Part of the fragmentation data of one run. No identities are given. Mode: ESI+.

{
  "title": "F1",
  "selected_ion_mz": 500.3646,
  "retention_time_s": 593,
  "ions": [[150.096,0.073],[165.131,0.168],[173.137,0.094],[191.147,0.216],[202.128,0.066],[205.164,0.299],[268.178,0.069],[280.176,0.092],[282.193,0.131],[292.177,0.071],[294.192,0.110],[308.209,0.255],[309.212,0.066],[336.239,0.187],[482.355,0.402],[483.356,0.198],[498.385,0.090],[500.365,1.000]]
}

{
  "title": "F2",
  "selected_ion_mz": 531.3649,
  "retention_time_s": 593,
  "ions": [[203.057,0.040],[216.145,0.038],[254.157,0.044],[309.289,0.074],[339.330,0.175],[340.340,0.085],[365.115,0.177],[484.372,0.043],[514.375,0.065],[528.338,0.038],[529.392,0.061],[531.363,1.000]]
}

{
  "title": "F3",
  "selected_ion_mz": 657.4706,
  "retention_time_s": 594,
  "ions": [[309.288,0.068],[310.288,0.021],[654.438,0.041],[655.491,1.000],[657.470,0.692]]
}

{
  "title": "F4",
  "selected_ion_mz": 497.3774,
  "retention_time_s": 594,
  "ions": [[133.104,0.098],[165.131,0.146],[173.136,0.142],[188.112,0.093],[191.148,0.223],[202.127,0.092],[205.164,0.367],[216.143,0.091],[266.160,0.081],[280.175,0.099],[282.192,0.219],[294.194,0.139],[306.192,0.095],[308.207,0.230],[336.241,0.236],[337.247,0.094],[482.353,1.000],[483.356,0.477]]
}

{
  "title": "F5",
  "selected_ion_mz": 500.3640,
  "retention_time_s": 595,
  "ions": [[165.131,0.063],[173.137,0.057],[191.145,0.075],[202.127,0.100],[205.163,0.176],[214.129,0.075],[227.134,0.087],[240.145,0.072],[280.176,0.082],[282.192,0.124],[294.193,0.084],[308.210,0.157],[336.238,0.297],[482.354,1.000],[483.357,0.595],[484.363,0.177],[498.386,0.271],[500.365,0.633]]
}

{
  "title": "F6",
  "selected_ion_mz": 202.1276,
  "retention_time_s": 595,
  "ions": [[131.077,0.035],[132.963,0.029],[145.092,0.189],[146.097,0.066],[159.073,0.071],[161.088,0.066],[173.088,0.078],[174.095,1.000],[175.100,0.084],[202.129,0.133]]
}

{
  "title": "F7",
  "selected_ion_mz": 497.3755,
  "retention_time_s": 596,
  "ions": [[121.103,0.028],[202.126,0.046],[205.164,0.026],[215.135,0.027],[227.137,0.077],[228.141,0.031],[240.143,0.030],[254.160,0.027],[267.169,0.025],[280.177,0.032],[282.190,0.038],[292.173,0.028],[308.208,0.025],[336.240,0.047],[482.274,0.029],[482.353,1.000],[483.355,0.347],[484.361,0.111]]
}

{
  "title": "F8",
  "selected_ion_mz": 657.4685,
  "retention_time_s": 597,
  "ions": [[89.061,0.025],[109.102,0.016],[133.085,0.022],[255.237,0.021],[283.263,0.022],[309.288,0.175],[310.185,0.021],[310.288,0.028],[311.298,0.022],[318.155,0.075],[481.272,0.022],[653.925,0.038],[654.428,0.072],[654.782,0.020],[654.938,0.059],[655.464,0.261],[655.928,0.016],[657.469,1.000]]
}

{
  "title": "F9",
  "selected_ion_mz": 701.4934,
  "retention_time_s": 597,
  "ions": [[133.090,0.021],[184.078,0.267],[202.128,0.028],[227.207,0.022],[307.272,0.020],[309.284,0.153],[310.290,0.027],[311.298,0.021],[349.191,0.021],[393.219,0.019],[643.409,0.024],[689.456,0.023],[697.952,0.047],[698.463,0.277],[698.965,0.200],[699.475,0.291],[699.957,0.033],[701.498,1.000]]
}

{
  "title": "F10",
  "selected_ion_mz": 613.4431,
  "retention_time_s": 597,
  "ions": [[135.120,0.015],[255.238,0.027],[283.273,0.029],[309.290,0.077],[310.292,0.029],[596.332,0.028],[610.413,0.067],[611.425,0.190],[613.441,1.000]]
}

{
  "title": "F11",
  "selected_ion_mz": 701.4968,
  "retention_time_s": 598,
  "ions": [[133.089,0.039],[184.078,0.259],[203.056,0.022],[281.254,0.020],[307.276,0.023],[309.285,0.137],[310.289,0.036],[405.263,0.026],[643.413,0.037],[643.749,0.020],[644.410,0.024],[659.437,0.019],[697.956,0.039],[698.459,0.240],[698.961,0.158],[699.477,0.248],[699.967,0.037],[701.497,1.000]]
}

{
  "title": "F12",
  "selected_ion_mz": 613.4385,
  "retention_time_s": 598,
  "ions": [[218.160,0.015],[309.283,0.064],[310.290,0.025],[596.336,0.038],[596.399,0.016],[597.334,0.018],[610.412,0.046],[610.877,0.017],[610.910,0.024],[611.321,0.017],[611.358,0.022],[611.429,0.271],[611.923,0.027],[613.441,1.000]]
}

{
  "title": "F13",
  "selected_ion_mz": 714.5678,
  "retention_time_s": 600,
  "ions": [[250.261,0.102],[262.259,1.000],[263.263,0.234],[272.267,0.081],[280.270,0.187],[281.259,0.053],[283.271,0.058],[309.286,0.112],[504.487,0.061],[516.490,0.223],[517.492,0.083],[534.501,0.180],[535.506,0.060],[696.558,0.068],[710.961,0.121],[711.470,0.383],[711.970,0.189],[712.473,0.141]]
}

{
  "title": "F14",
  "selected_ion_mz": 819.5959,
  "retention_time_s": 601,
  "ions": [[133.090,0.075],[184.077,0.273],[185.121,0.053],[213.152,0.090],[229.149,0.102],[281.256,0.041],[283.269,0.053],[307.271,0.045],[309.285,0.532],[310.292,0.144],[340.340,0.048],[733.474,0.047],[733.977,0.055],[816.561,0.124],[817.043,0.071],[817.576,0.312],[818.056,0.128],[819.597,1.000]]
}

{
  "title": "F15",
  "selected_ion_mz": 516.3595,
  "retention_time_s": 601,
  "ions": [[133.103,0.040],[202.129,0.026],[249.119,0.032],[250.128,0.029],[251.135,0.080],[252.144,0.931],[253.147,0.207],[264.144,1.000],[265.147,0.188],[266.158,0.160],[267.162,0.056],[296.170,0.457],[297.174,0.104],[310.189,0.037],[460.334,0.066],[482.352,0.060],[514.379,0.107],[516.366,0.035]]
}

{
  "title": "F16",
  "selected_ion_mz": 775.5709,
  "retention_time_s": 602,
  "ions": [[133.088,0.037],[177.114,0.032],[184.077,0.056],[307.273,0.032],[309.286,0.448],[310.292,0.086],[371.253,0.028],[389.255,0.033],[393.219,0.034],[437.250,0.035],[481.270,0.028],[743.465,0.027],[772.007,0.039],[772.526,0.078],[773.036,0.043],[773.539,0.242],[774.020,0.222],[775.572,1.000]]
}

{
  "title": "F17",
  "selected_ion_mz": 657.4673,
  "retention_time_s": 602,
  "ions": [[89.062,0.021],[133.091,0.018],[283.275,0.014],[307.262,0.018],[309.288,0.116],[310.292,0.027],[311.290,0.016],[525.302,0.026],[527.828,0.016],[654.317,0.017],[654.436,0.216],[654.766,0.014],[654.935,0.118],[655.347,0.018],[655.450,0.285],[655.921,0.015],[655.959,0.029],[657.469,1.000]]
}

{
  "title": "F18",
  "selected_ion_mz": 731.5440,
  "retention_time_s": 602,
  "ions": [[89.062,0.011],[133.088,0.022],[184.076,0.020],[281.255,0.015],[309.286,0.124],[310.292,0.017],[339.333,0.015],[340.335,0.021],[341.340,0.014],[393.220,0.015],[404.247,0.010],[437.243,0.011],[728.503,0.036],[728.980,0.022],[729.026,0.014],[729.524,0.102],[729.995,0.042],[731.545,1.000]]
}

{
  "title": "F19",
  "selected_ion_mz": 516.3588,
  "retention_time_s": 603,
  "ions": [[133.104,0.044],[189.167,0.038],[249.119,0.023],[250.131,0.026],[251.135,0.049],[252.143,0.912],[253.147,0.165],[264.144,1.000],[265.147,0.166],[266.159,0.183],[294.194,0.023],[296.171,0.482],[297.174,0.140],[310.184,0.024],[460.338,0.025],[482.353,0.085],[483.352,0.031],[514.379,0.141]]
}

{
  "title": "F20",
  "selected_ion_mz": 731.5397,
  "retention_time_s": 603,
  "ions": [[133.088,0.041],[184.078,0.067],[281.251,0.030],[309.286,0.375],[310.291,0.067],[327.215,0.029],[340.337,0.031],[382.228,0.041],[393.217,0.049],[437.246,0.072],[481.267,0.041],[721.982,0.029],[727.993,0.028],[728.500,0.103],[728.996,0.050],[729.524,0.369],[729.990,0.206],[731.545,1.000]]
}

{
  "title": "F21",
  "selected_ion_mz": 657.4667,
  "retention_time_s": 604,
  "ions": [[121.103,0.015],[133.089,0.021],[218.160,0.027],[281.254,0.022],[309.287,0.111],[310.290,0.040],[311.310,0.017],[349.188,0.027],[527.311,0.035],[627.377,0.017],[640.433,0.016],[653.932,0.029],[654.436,0.134],[654.477,0.209],[654.933,0.073],[655.440,0.588],[655.931,0.022],[657.469,1.000]]
}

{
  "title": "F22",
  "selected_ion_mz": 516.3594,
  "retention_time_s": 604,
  "ions": [[133.104,0.032],[145.104,0.023],[175.153,0.028],[249.119,0.021],[250.128,0.030],[251.136,0.082],[252.144,0.977],[253.148,0.196],[264.144,1.000],[265.147,0.210],[266.159,0.174],[267.163,0.043],[296.171,0.457],[297.174,0.095],[456.301,0.023],[482.352,0.028],[514.382,0.033]]
}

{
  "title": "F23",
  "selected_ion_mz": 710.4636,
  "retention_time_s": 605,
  "ions": [[133.088,0.077],[177.118,0.052],[281.252,0.051],[283.271,0.048],[309.285,0.369],[310.292,0.107],[349.191,0.047],[365.351,0.276],[366.353,0.069],[393.219,0.081],[657.469,0.048],[706.982,0.049],[707.475,0.338],[707.980,0.197],[708.149,0.049],[708.486,0.443],[708.805,0.055],[710.461,1.000]]
}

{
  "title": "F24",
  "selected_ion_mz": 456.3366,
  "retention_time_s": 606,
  "ions": [[186.096,0.214],[187.104,0.446],[188.109,0.227],[198.095,0.202],[202.127,0.776],[203.130,0.125],[212.112,0.354],[213.118,0.174],[224.113,0.145],[226.128,0.575],[227.133,0.161],[240.143,0.170],[252.144,0.219],[266.159,0.209],[426.289,0.981],[427.292,0.411],[441.311,0.198],[456.337,1.000]]
}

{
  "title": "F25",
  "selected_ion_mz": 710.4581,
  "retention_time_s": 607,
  "ions": [[89.062,0.046],[133.089,0.065],[177.115,0.046],[281.253,0.084],[283.269,0.086],[309.285,0.369],[310.290,0.088],[349.184,0.033],[365.350,0.212],[366.354,0.057],[393.222,0.050],[404.241,0.066],[437.247,0.064],[706.978,0.048],[707.478,0.327],[707.982,0.284],[708.483,0.483],[710.461,1.000]]
}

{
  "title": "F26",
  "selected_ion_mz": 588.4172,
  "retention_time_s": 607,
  "ions": [[230.162,0.104],[254.161,0.078],[267.168,0.159],[282.191,0.690],[283.197,0.139],[291.169,0.051],[306.195,0.098],[309.288,0.116],[322.223,0.060],[356.233,0.121],[558.028,0.126],[572.386,1.000],[573.388,0.408],[574.391,0.170],[585.405,0.233],[586.061,0.057],[586.412,0.109],[588.411,0.171]]
}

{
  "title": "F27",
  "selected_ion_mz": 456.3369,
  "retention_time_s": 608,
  "ions": [[186.096,0.205],[187.103,0.460],[188.110,0.171],[198.095,0.145],[202.127,0.680],[203.131,0.104],[212.112,0.247],[213.118,0.115],[224.112,0.126],[226.128,0.445],[227.133,0.112],[240.143,0.137],[252.144,0.192],[266.160,0.159],[426.289,1.000],[427.293,0.338],[441.312,0.170],[456.337,0.627]]
}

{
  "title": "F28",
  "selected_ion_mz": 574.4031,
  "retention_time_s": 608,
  "ions": [[137.086,0.044],[190.125,0.022],[203.133,0.028],[214.129,0.106],[231.131,0.094],[232.138,1.000],[233.141,0.191],[269.232,0.047],[404.306,0.098],[405.305,0.021],[556.393,0.067],[557.392,0.037],[571.416,0.042],[572.052,0.036],[572.400,0.038]]
}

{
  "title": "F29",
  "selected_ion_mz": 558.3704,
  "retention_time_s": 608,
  "ions": [[219.178,0.025],[252.144,1.000],[253.147,0.168],[254.162,0.024],[264.145,0.278],[265.148,0.076],[276.147,0.039],[308.173,0.053],[309.286,0.035],[542.235,0.021],[542.376,0.031],[543.379,0.035],[555.430,0.103],[556.399,0.056],[556.432,0.063]]
}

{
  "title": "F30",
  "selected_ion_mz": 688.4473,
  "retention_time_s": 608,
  "ions": [[133.089,0.094],[255.245,0.032],[281.253,0.027],[283.274,0.035],[309.286,0.292],[310.287,0.073],[349.187,0.045],[360.222,0.032],[365.348,0.043],[371.244,0.034],[393.214,0.067],[437.243,0.053],[675.400,0.032],[684.965,0.043],[685.465,0.391],[685.969,0.205],[686.471,0.480],[688.446,1.000]]
}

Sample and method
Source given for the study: food metagenome
Instrument: maXis
Preparation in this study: Standard ethanol extraction of liquid foods; C18 reversed-phase UHPLC on a Bruker maXis Impact, positive polarity data-dependent MS/MS.
Sample: extract: ethanol; method: C18 RP-UHPLC, positive mode, maXis Impact
Dataset: GFOP - Food - Plate8 normalLQ
